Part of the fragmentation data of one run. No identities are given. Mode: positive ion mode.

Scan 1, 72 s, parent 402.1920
m/z 123.0439/11 | 124.0489/3 | 181.0656/4 | 187.0762/4 | 197.0622/5 | 225.0544/7 | 243.0624/5 | 356.1545/5 | 402.1903/100

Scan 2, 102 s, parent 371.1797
m/z 117.0325/6 | 144.0642/7 | 145.0292/64 | 146.0327/9 | 147.0439/5 | 149.0605/16 | 177.0557/100 | 178.0609/9

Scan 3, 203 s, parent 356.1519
m/z 119.0495/15 | 123.0460/4 | 147.0445/100 | 148.0480/12 | 161.0111/4 | 213.0037/4 | 231.0183/3 | 239.0298/4 | 257.0360/4 | 308.0923/6 | 310.1145/4

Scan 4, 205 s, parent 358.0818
m/z 119.0496/19 | 120.0538/2 | 123.0464/3 | 131.0511/2 | 147.0445/100 | 148.0483/8 | 169.0312/2 | 173.0597/2 | 197.0401/2 | 203.0036/2 | 213.0072/2 | 215.0534/10 | 221.0116/5 | 231.0222/3 | 239.0247/6 | 249.0266/4 | 257.0338/6

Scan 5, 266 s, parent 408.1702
m/z 103.0550/41 | 104.0571/5 | 131.0494/100 | 132.0531/8 | 149.0602/84 | 150.0652/7 | 187.0075/24 | 204.0104/5 | 205.0174/47 | 206.0225/5 | 209.0385/4 | 217.0854/56 | 218.9999/7 | 222.0205/10 | 223.0281/90 | 224.0309/11 | 235.0965/7 | 237.0101/10 | 240.0309/4 | 241.0379/72 | 242.0439/8 | 353.0720/4

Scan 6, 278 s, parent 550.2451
m/z 123.0436/11 | 131.0506/9 | 147.0446/10 | 148.0508/6 | 149.0604/12 | 162.0532/5 | 163.0383/5 | 165.0536/5 | 187.0335/4 | 277.0823/5 | 300.0883/5 | 301.0930/5 | 309.0721/8 | 314.1048/6 | 315.1094/5 | 355.1155/6 | 504.2016/10 | 505.1984/7 | 509.1996/8 | 522.2526/5 | 547.1983/12 | 550.2437/100

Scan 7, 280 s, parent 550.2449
m/z 131.0499/8 | 139.0381/7 | 147.0450/7 | 161.0600/6 | 167.0682/13 | 297.0802/5 | 314.1038/9 | 314.1386/5 | 315.1118/7 | 460.1743/6 | 465.1785/7 | 486.1936/8 | 504.2022/9 | 532.2328/8 | 547.1979/14 | 550.2441/100

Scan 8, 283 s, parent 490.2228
m/z 123.0444/83 | 131.0505/14 | 147.0455/19 | 149.0611/16 | 162.0921/81 | 163.0983/8 | 167.0679/11 | 173.0618/8 | 174.0915/100 | 175.0945/15 | 176.1080/18 | 231.0662/7 | 239.0728/10 | 257.0818/42 | 258.0865/8 | 265.0865/8 | 283.0936/17 | 295.0953/10 | 308.1277/13 | 336.1225/14 | 444.1831/20 | 490.2229/83

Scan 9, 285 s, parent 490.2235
m/z 123.0453/68 | 131.0489/10 | 139.0389/8 | 147.0438/9 | 149.0565/14 | 160.0781/5 | 161.0601/11 | 162.0922/27 | 167.0684/8 | 173.0604/15 | 174.0914/59 | 175.0962/8 | 176.1073/20 | 200.1100/6 | 254.0839/5 | 255.0654/6 | 257.0831/20 | 283.1000/10 | 295.0974/7 | 336.1170/6 | 444.1831/9 | 490.2236/100

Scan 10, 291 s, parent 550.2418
m/z 149.0611/6 | 167.0709/10 | 270.1157/8 | 294.1122/11 | 308.1242/7 | 320.1286/20 | 321.1357/6 | 336.1245/4 | 342.1344/4 | 365.1624/6 | 428.1508/30 | 429.1557/29 | 430.1635/11 | 442.1671/33 | 443.1700/10 | 444.1774/8 | 488.2073/100 | 489.2114/31 | 490.2139/8 | 504.2039/4 | 548.2274/44 | 550.2441/20

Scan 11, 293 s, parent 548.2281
m/z 131.0471/10 | 139.0414/15 | 149.0599/17 | 167.0726/13 | 188.0718/10 | 296.0955/10 | 314.1016/16 | 315.1076/18 | 320.1321/25 | 321.1363/13 | 342.1419/14 | 365.1513/10 | 428.1507/39 | 429.1572/19 | 430.1625/13 | 442.1644/53 | 488.2062/100 | 489.2072/40 | 504.2009/14 | 509.2117/19 | 546.2180/11 | 548.2268/47

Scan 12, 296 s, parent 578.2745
m/z 123.0428/7 | 139.0409/6 | 146.0606/7 | 149.0566/6 | 161.0592/8 | 167.0675/9 | 174.0643/5 | 296.0970/6 | 338.1389/6 | 354.1337/5 | 364.1523/13 | 365.1580/10 | 472.1755/29 | 473.1881/27 | 474.1894/9 | 486.1908/27 | 487.1978/9 | 488.2062/9 | 532.2331/100 | 533.2375/42 | 534.2408/8 | 578.2749/64

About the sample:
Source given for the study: food metagenome
Mass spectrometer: maXis
Material: food and beverage
Extract: ethanol
Method: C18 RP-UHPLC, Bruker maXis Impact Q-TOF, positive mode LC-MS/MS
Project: Global Foodomics dataset 3500
Repository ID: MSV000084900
